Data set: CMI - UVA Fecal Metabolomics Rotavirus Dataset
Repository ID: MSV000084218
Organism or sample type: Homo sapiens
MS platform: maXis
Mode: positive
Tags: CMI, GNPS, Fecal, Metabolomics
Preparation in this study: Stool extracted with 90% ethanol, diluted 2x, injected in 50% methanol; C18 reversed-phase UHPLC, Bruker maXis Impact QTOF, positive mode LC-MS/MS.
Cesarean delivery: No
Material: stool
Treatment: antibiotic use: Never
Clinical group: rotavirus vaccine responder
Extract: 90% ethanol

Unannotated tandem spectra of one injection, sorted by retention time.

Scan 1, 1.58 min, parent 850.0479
850.0435:13 808.9943:10 808.0005:100 693.9775:9 675.9743:11 434.2104:5 360.9348:5 319.9303:7 306.9683:5 247.9298:10 246.9229:8 245.9393:18 243.9376:11 144.0625:5

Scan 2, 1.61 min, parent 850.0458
809.0073:26 808.0055:100 675.9825:28 655.9786:6 543.9677:6 523.9651:6 474.4216:5 403.9642:5 390.8552:5 281.9850:5 269.8985:7 267.0117:5 233.9784:7 232.9296:5

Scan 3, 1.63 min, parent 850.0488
850.0493:14 809.0049:32 808.0035:100 807.9099:13 543.9640:15 387.0114:8 359.9502:10 248.9209:10 246.9244:21 245.9449:9 228.9128:11 227.9305:9 225.9255:8 212.9216:11

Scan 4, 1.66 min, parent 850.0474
808.9818:10 808.0052:100 675.9922:14 655.9692:9 612.4828:6 563.9621:11 543.9766:9 473.4947:6 451.9545:6 288.9133:7 247.0152:6 245.9427:7 227.9297:8 154.0263:6

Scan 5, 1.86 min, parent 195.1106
195.1093:100 166.9864:13 154.0736:18 153.9511:12 135.0425:15 134.9587:12 130.9702:12 125.9778:13 121.0661:15 121.0269:22 107.0527:17 102.9687:14 100.9896:14 84.9602:39

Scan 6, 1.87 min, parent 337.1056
337.1088:100 285.0775:7 278.9037:5 211.9618:6 196.1176:5 185.0935:6 150.1122:6 143.8888:9 137.0548:6 132.0780:8 131.0017:8 110.9764:5 105.0324:6 84.9595:6

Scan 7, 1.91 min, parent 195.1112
195.1093:100 179.1143:6 177.0115:15 171.0560:4 170.9708:8 141.9719:8 134.9402:8 130.9600:8 117.9659:6 112.0439:4 100.0749:7 84.9586:15 83.9746:6

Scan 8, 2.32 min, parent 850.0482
850.0514:13 809.0152:14 808.0012:100 694.0017:6 693.4109:5 676.9868:7 337.9435:5 319.9332:7 246.9249:8 245.9395:5 242.1073:10 228.9105:6 214.0119:6 212.9167:6

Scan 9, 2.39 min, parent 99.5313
88.0236:100

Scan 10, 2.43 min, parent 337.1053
337.1033:100 335.2390:5 318.1717:6 317.1649:6 282.1440:6 281.1400:9 274.9914:6 193.1008:7 185.1108:5 158.0890:8 145.0689:6 140.0728:11 117.0587:5 99.0435:5

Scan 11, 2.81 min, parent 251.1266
251.1243:100 236.1423:11 220.1028:16 213.0988:9 192.0565:10 155.0706:11 130.0500:9 122.0962:8 101.0256:9 98.0589:18 95.0866:8 86.0942:11 85.0262:8 84.0808:11

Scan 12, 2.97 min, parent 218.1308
199.1317:20 195.1270:50 189.0899:34 183.0993:14 181.1203:13 163.1189:24 156.0608:16 143.0179:23 140.0584:14 113.0607:19 105.0026:28 86.9901:69 86.0991:15 85.0278:100

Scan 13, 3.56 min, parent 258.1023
256.1599:18 215.0220:14 197.0112:11 179.0029:29 165.0776:7 164.0802:79 163.0760:68 162.1148:13 160.9913:19 107.0473:9 106.0375:25 105.0336:100 85.0280:39 77.0399:7

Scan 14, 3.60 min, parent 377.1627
295.0845:5 277.0803:3 261.1091:3 259.1032:4 258.1028:100 215.0215:11 207.0508:3 206.0916:4 197.0838:10 197.0139:16 179.0021:11 163.0753:3 160.9911:10 105.0335:11

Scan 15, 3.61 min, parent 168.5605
166.0636:11 157.0527:11 149.0493:8 149.0148:7 147.0476:10 131.0022:7 125.0635:14 123.0830:14 109.1025:17 109.0673:9 105.0344:100 81.0681:12 78.0474:9 77.0362:7

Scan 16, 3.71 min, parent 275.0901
275.0874:100 273.1653:14 263.1624:12 256.7304:14 256.0997:12 253.1455:26 247.1424:14 241.1974:14 221.1335:12 217.1415:15 205.1013:14 163.1477:13 145.1029:12 80.0630:13

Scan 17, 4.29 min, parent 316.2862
316.2887:63 310.9656:6 298.2893:7 280.2630:17 264.2345:6 245.2235:6 150.0613:12 149.0608:100 105.0331:22 98.0597:6 95.0856:11 85.0269:5 79.0552:7 77.0402:7

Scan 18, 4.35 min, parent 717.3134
585.2735:3 432.1862:3 431.1827:14 300.1440:16 299.1404:100 272.1452:3 271.1443:5 239.1182:3 225.1032:6 224.0903:2 212.1326:3 211.1229:3 198.1140:3 197.1045:3

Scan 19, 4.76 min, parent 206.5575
204.0558:4 197.0110:24 195.2368:3 182.9713:3 179.0008:15 164.9622:2 164.1302:3 160.9899:13 126.9812:2 116.9998:4 106.0345:6 105.0339:100 95.0482:3 93.0013:4

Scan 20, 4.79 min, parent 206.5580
197.0134:21 196.1074:5 192.1111:4 191.0081:4 179.0036:21 174.0907:4 164.9678:5 160.9913:15 148.9892:5 142.0769:4 105.0339:100 95.0488:9 84.9568:3 77.0371:12

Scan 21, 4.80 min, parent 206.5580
204.0546:5 197.0148:25 196.1176:6 195.0502:12 181.1245:4 180.0049:5 179.0017:20 177.0383:4 160.9920:8 147.9822:5 147.0857:4 117.0006:9 105.0329:100 77.0417:5

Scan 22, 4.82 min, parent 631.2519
390.7290:4 338.1077:23 338.0721:4 337.1071:100 334.0963:4 319.2321:5 318.1403:16 317.1367:92 227.1335:5 149.0611:11 135.1181:4 133.0993:6 125.0937:4 109.0652:5

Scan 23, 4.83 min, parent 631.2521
611.3492:9 339.1092:6 338.1097:29 337.1051:100 318.1380:18 317.1381:80 297.2591:6 185.1396:6 179.0022:8 150.0616:8 149.0573:16 139.0709:6 133.0891:8 113.9557:6

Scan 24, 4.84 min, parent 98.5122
97.0097:40 96.0101:100 95.0304:15 88.0223:57 88.0055:19 87.0058:62 77.9966:13

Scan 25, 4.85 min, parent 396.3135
396.3160:100 394.2610:18 337.2342:33 337.1024:23 251.1836:29 168.1480:17 159.1151:16 149.0583:25 123.0818:21 105.0345:24 87.0358:17 85.0285:33 83.0816:20 77.0370:21

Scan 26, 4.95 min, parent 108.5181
105.0139:21 96.0053:38 95.0182:18 87.0047:100 78.9986:16 78.0032:5

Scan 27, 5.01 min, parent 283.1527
283.1544:100 241.0082:8 204.0659:9 198.0269:7 155.0800:8 147.0730:7 137.0929:8 132.1009:9 125.0601:9 117.0055:8 111.0766:8 94.0296:7 93.0090:10 79.0534:8

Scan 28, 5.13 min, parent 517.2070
351.1500:6 193.0876:12 150.0626:8 149.0603:100 138.0555:3 126.0586:2 113.0608:6 106.0369:2 105.0337:23

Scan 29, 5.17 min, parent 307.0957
307.0970:96 291.1970:23 291.1644:9 277.1589:8 199.0965:10 165.0907:27 163.0752:100 151.1158:10 149.0619:11 140.1277:12 118.9241:8 105.0346:53 99.0826:12 82.9819:9

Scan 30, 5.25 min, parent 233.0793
233.0794:100 220.0919:15 179.1035:12 179.0024:11 173.8722:9 168.9266:15 136.1158:15 123.0410:12 120.0793:12 114.0931:14 108.0567:14 105.0333:41

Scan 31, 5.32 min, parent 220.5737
215.0238:20 209.0642:16 197.0144:21 178.9999:14 160.9910:12 154.9873:9 153.9909:5 150.9804:8 132.9803:5 128.9630:4 106.0385:7 105.0339:100 95.0502:15 77.0370:8

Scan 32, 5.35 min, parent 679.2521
676.4026:4 476.1116:3 404.0755:4 397.2678:4 366.1372:12 365.1383:63 338.1105:19 337.2383:3 337.1078:100 337.0369:5 335.2338:3 210.1169:3 200.0649:3 184.8298:3

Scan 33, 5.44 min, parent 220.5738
219.0167:7 215.0240:25 197.0160:9 180.0056:6 179.0022:23 171.0105:4 163.9901:3 160.9920:6 155.9936:4 130.9783:4 106.0359:10 105.0334:100 95.0496:7 77.0372:14

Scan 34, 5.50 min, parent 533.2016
521.1480:3 504.1414:5 503.1399:15 399.1152:6 363.1317:11 362.1284:100 301.1100:20 215.0241:6 197.0134:11 179.0029:8 163.0764:33 160.9916:10 149.0587:4 105.0336:38

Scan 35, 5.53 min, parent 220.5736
218.0678:3 215.0265:16 212.9837:3 209.0652:5 197.0133:16 179.0051:17 163.9847:3 163.0767:18 160.9920:6 150.9837:7 110.9510:4 106.0355:8 105.0337:100 77.0385:4

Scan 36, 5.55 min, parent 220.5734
218.0706:4 215.0249:16 209.0691:8 198.0176:3 197.0132:9 189.0080:2 179.0019:11 163.0775:15 160.9924:8 147.9813:3 109.1026:3 106.0367:7 105.0341:100 77.0393:6

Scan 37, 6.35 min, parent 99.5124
97.0091:100 96.0108:17 90.9481:9 89.0035:11 88.0038:37 87.0036:13 84.9470:12

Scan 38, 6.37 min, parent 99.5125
97.0097:100 88.0034:16 84.9455:5 82.9950:9 79.9960:9 77.9965:9

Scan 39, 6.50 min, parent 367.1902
365.1387:100 344.1801:5 339.1705:22 337.1711:6 321.1601:21 303.1483:13 301.1441:6 237.1156:6 177.0067:10 174.9901:5 170.9970:7 142.9961:5 128.9856:6 116.9733:11

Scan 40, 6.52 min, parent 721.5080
721.5074:100 440.3937:1 355.0209:1 339.1474:1 218.0217:2 207.0466:1 204.1632:1 199.0050:2 197.9758:1 151.9730:2 135.0174:2 127.0408:2 93.0620:1 87.0440:1

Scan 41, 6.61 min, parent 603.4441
603.4422:100 596.3565:4 581.6504:4 565.1932:4 460.9816:4 395.7645:4 390.1377:4 361.2329:4 351.2040:4 337.8294:3 299.1479:9 270.2434:4 268.9443:4 118.0880:5

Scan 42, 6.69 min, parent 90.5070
88.0053:86 87.9839:41 85.0214:100 83.9983:13

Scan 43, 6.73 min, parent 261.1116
261.1146:100 247.8932:9 243.8931:8 237.0234:11 233.9046:8 224.0883:10 192.8747:10 185.9860:10 174.1137:10 165.9678:10 148.9634:9 126.9704:11 117.9613:9 80.9447:10

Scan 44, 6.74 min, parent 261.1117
261.1080:100 243.8842:11 226.2179:11 222.1765:8 219.0209:7 201.1847:10 190.1718:11 176.0072:10 165.0927:10 145.9835:11 140.0738:13 95.0857:8 88.9732:10 84.0436:10

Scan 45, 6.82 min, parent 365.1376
365.1392:100 338.1370:4 287.2354:8 265.0586:10 253.0617:4 243.0348:5 213.0242:6 186.0303:4 183.0151:6 171.0015:6 163.0131:5 156.9947:7 134.9941:7 124.9736:5

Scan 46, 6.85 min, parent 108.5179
107.0172:26 106.0165:39 98.0143:33 97.0146:18 96.1051:17 96.0064:19 90.9010:16 88.0049:100 86.9979:24

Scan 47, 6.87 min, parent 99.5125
98.0113:26 97.1271:12 97.0106:96 89.0040:13 88.0048:100 78.9997:17 76.9288:7

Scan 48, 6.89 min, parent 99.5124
98.0074:9 97.0090:100 96.0088:7 89.0027:16 88.0038:80 87.9047:6 78.9992:22 77.9971:7

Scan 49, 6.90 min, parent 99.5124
98.0068:27 97.0094:100 96.0134:16 93.0598:8 89.0027:12 88.0041:58 87.9902:9 78.9995:10

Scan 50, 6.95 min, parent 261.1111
261.1125:100 253.8967:7 248.1868:8 236.8794:8 228.8970:8 220.8776:7 210.8816:7 183.1027:10 141.9559:7 133.1002:10 118.9636:7 115.9665:14 81.0696:7 76.9320:8

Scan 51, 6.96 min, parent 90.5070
88.5031:25 88.0055:100 85.0219:32

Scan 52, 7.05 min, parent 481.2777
481.2786:100 403.2844:8 398.1213:10 318.1758:7 299.1233:10 280.9512:8 242.1955:7 217.0280:7 201.1529:8 174.9608:8 173.9252:7 163.1475:8 148.9115:7 115.9616:8

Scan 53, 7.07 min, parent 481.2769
481.2789:100 479.3430:6 479.2686:16 478.2938:10 434.0656:5 389.3030:5 337.3651:5 333.1201:5 209.0837:4 191.9711:4 179.0744:6 168.0005:4 149.0958:6 100.0759:7

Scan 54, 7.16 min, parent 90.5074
90.5062:27 88.5044:37 88.0018:100 85.0214:27 83.9950:34

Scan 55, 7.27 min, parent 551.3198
551.3201:100 549.2958:4 537.0035:8 527.9879:6 506.9869:4 449.2530:5 442.4592:4 441.4710:4 371.0977:6 355.0761:6 240.0085:4 225.0434:11 137.0595:5 95.0100:4

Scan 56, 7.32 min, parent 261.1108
261.1099:100 258.8889:12 239.8962:10 226.0897:12 222.2259:8 221.1179:8 220.8716:11 213.8755:12 202.8570:8 174.8621:9 143.9601:8 141.9938:12 135.9709:11 105.0724:10

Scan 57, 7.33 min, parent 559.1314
559.1285:100 557.4106:34 419.0576:6 357.0627:8 295.2426:7 284.1655:7 266.9297:8 227.0472:9 203.1835:8 193.0027:10 179.1497:7 166.9888:7 166.0912:7 85.0272:7

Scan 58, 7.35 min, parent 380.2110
359.1903:28 357.1954:84 341.1779:38 339.1862:100 337.1678:34 203.0213:36 189.0065:98 185.0095:32 174.9903:28 170.9953:34 154.9986:25 143.0005:34 140.9845:40 130.9995:30

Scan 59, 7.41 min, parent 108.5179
107.0164:10 106.9887:3 106.0357:3 106.0145:100 103.9391:3 100.0155:13 98.0107:52 97.0104:75 96.0163:5 91.0087:7 89.0007:10 88.0044:43 87.0079:11 79.0020:8

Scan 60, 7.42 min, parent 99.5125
98.0082:16 97.0093:100 89.9486:4 89.0087:8 88.0043:42 78.9990:22

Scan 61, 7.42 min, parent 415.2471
415.2448:100 413.1850:8 345.8041:9 339.1809:12 331.3073:8 286.9382:10 285.1342:9 260.1015:10 251.1302:8 203.0231:21 189.0101:20 185.0129:8 174.9883:8 109.1034:9

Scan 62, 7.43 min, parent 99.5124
98.0076:17 97.1322:7 97.0089:100 92.9501:5 89.0009:7 88.0049:51 78.9984:11

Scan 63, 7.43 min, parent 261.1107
261.1113:100 239.9991:17 238.9486:21 233.8967:17 221.8760:14 217.0154:15 204.8741:20 183.8555:12 145.0753:14 119.9580:16 117.9750:11 116.9688:14 98.9616:15 79.0528:16

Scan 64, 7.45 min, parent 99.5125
98.0045:35 97.0094:100 96.0096:6 89.0025:15 88.0041:63 78.9984:11

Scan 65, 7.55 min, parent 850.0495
850.0460:9 810.0107:9 808.9958:19 807.9995:100 694.0004:9 675.9709:8 563.9660:7 451.9626:6 312.8384:6 246.9202:7 245.9344:25 228.9107:6 227.9257:13 123.0408:6

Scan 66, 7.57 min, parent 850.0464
809.0107:18 807.9991:100 693.9896:8 675.9875:20 635.9834:8 563.9609:8 543.9688:10 427.2226:8 381.9553:7 322.9177:7 250.9151:8 245.9402:8 228.9105:8 173.9928:8

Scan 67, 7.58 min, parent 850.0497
850.0510:13 808.9987:13 807.9996:100 675.9689:11 583.9810:6 563.9601:10 543.9659:6 297.9403:9 264.2554:6 245.9072:6 236.9564:9 228.9078:9 175.9901:10 97.1034:7

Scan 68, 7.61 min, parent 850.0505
850.0562:8 808.9986:23 808.0093:100 693.9581:6 675.9747:10 655.9691:10 563.9424:6 320.9199:7 315.0521:7 248.9179:6 247.9346:6 247.0061:7 245.9337:9 227.9325:13

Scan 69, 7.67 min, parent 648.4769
337.1079:73 257.1202:15 175.1328:43 166.1244:14 137.1085:94 118.0971:13 117.0906:100 115.0735:16 108.0869:74 99.0778:26 91.0555:25 87.0431:87 81.0695:19 79.0652:27

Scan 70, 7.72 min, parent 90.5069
88.0070:72 87.9925:58 83.9983:72 78.9972:100

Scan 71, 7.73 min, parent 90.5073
88.0044:100 83.9954:42

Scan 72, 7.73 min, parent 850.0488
850.0610:13 809.0091:16 808.0013:100 675.9819:10 655.9723:8 563.9784:7 451.9543:8 339.9423:7 319.9309:9 247.9285:8 228.9067:7 227.9218:7 185.9488:8 183.9526:9

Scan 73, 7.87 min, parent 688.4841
679.4650:40 622.4119:34 621.4191:40 505.3343:100 447.2939:97 390.2479:36 389.2504:67 313.1975:44 261.2404:37 233.1816:57 215.1447:46 186.1269:85 117.0892:46 99.0828:43

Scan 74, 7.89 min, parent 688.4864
621.4066:30 563.3826:34 505.3390:100 447.2919:44 389.2493:29 373.0935:18 186.1238:75 157.1236:25 157.1027:42 133.1022:30 117.0930:34 99.0800:72 87.0458:38 81.0306:41

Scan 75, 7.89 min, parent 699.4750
699.4776:100 697.4156:19 697.3278:4 695.4332:3 689.4927:3 685.6355:3 633.5864:3 395.1355:3 355.0442:3 352.7180:3 184.0737:4 153.1653:3 123.0385:3 117.0929:6

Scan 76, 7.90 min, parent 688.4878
563.3747:48 506.3416:30 505.3341:57 447.2950:99 389.2527:30 215.1431:47 186.1237:59 175.1315:33 157.1211:38 157.1034:60 117.0913:91 101.0977:38 99.0790:31 81.0319:100

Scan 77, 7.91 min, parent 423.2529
396.2387:19 395.2316:100 379.2237:21 378.2263:24 377.2221:71 359.2172:31 209.0808:20 191.0294:20 189.0251:28 189.0038:20 174.9893:23 170.9984:37 137.0533:21 118.9698:22

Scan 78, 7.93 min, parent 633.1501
633.1513:100 631.4517:5 599.5119:4 432.0902:5 373.1002:14 372.1063:7 371.1085:4 358.0731:5 357.0769:5 355.0702:7 299.0656:7 225.0448:8 224.0634:6 223.0634:8

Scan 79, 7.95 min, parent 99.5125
98.0070:23 97.9529:5 97.0101:100 96.0145:10 88.0037:72 85.9397:9 83.9941:9 78.9991:28

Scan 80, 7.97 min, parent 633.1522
633.1504:100 414.3047:11 377.2574:15 373.0994:32 371.1100:10 350.9311:11 266.0289:11 225.0407:17 209.0132:11 206.9044:11 193.0172:11 162.9064:12 149.0538:11 109.1015:13

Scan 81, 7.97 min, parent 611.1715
609.3623:100 372.1022:20 371.1010:39 357.0696:18 356.0674:31 355.0699:82 285.0147:25 268.9782:19 267.0002:22 225.0442:53 223.0660:71 207.0285:18 190.9991:24 149.0439:20

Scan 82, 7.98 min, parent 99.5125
98.0059:17 97.9510:3 97.0096:100 88.0042:26 85.9419:3 83.9928:3 83.9413:3 78.9977:19

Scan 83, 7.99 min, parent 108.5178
106.0146:17 103.9011:7 101.0169:15 98.0116:21 97.0095:100 88.0807:12 78.9295:8 75.9454:9

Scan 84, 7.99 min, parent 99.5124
98.0069:5 97.0101:100 93.9992:5 89.0034:21 88.0048:79 83.9972:5 78.9996:17 77.8773:2

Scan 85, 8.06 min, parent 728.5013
728.4962:100 724.9867:5 563.3726:8 367.2753:4 254.1836:5 216.1286:4 197.1137:4 175.1321:12 137.1072:11 117.0893:9 115.0736:5 108.0868:9 87.0432:10 81.0327:6

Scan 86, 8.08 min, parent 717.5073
621.4152:33 563.3786:41 505.3368:66 447.2965:80 389.2544:79 273.1897:38 233.1764:35 186.1241:79 175.1290:42 157.1051:62 117.0910:100 115.0749:56 99.0802:58 81.0312:63

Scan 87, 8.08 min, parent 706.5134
233.1799:33 204.1571:25 195.1495:18 175.1348:63 137.1060:68 118.0945:26 117.0905:95 115.0767:28 108.0880:100 101.0984:27 99.0801:55 97.0632:22 87.0430:66 79.0647:16

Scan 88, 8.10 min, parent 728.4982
728.4959:100 506.3368:3 371.2411:4 331.2085:4 273.1835:5 215.1466:6 186.1232:5 175.1329:7 157.1028:4 117.0920:5 115.0748:5 108.0884:6 99.0823:4 87.0431:4

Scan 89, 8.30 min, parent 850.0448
850.0339:8 809.9980:4 809.0131:33 808.0037:100 675.9886:8 563.9730:6 451.9343:5 320.9196:4 319.9357:5 246.9167:6 236.9636:9 228.9084:5 227.9236:10 185.9509:4

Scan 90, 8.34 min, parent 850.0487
809.0062:12 808.0023:100 693.9904:5 675.9753:17 655.9860:7 614.6138:4 563.9587:5 543.9543:5 299.9312:7 227.9303:7 212.9117:4 179.0028:4 175.9889:7 106.1027:4

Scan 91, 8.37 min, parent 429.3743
429.3721:100 271.2142:9 239.1830:7 192.0445:8 188.9198:10 185.1340:8 175.0257:7 159.1182:9 130.9725:7 121.1021:7 115.0473:7 113.0630:7 86.0982:7 81.0700:10
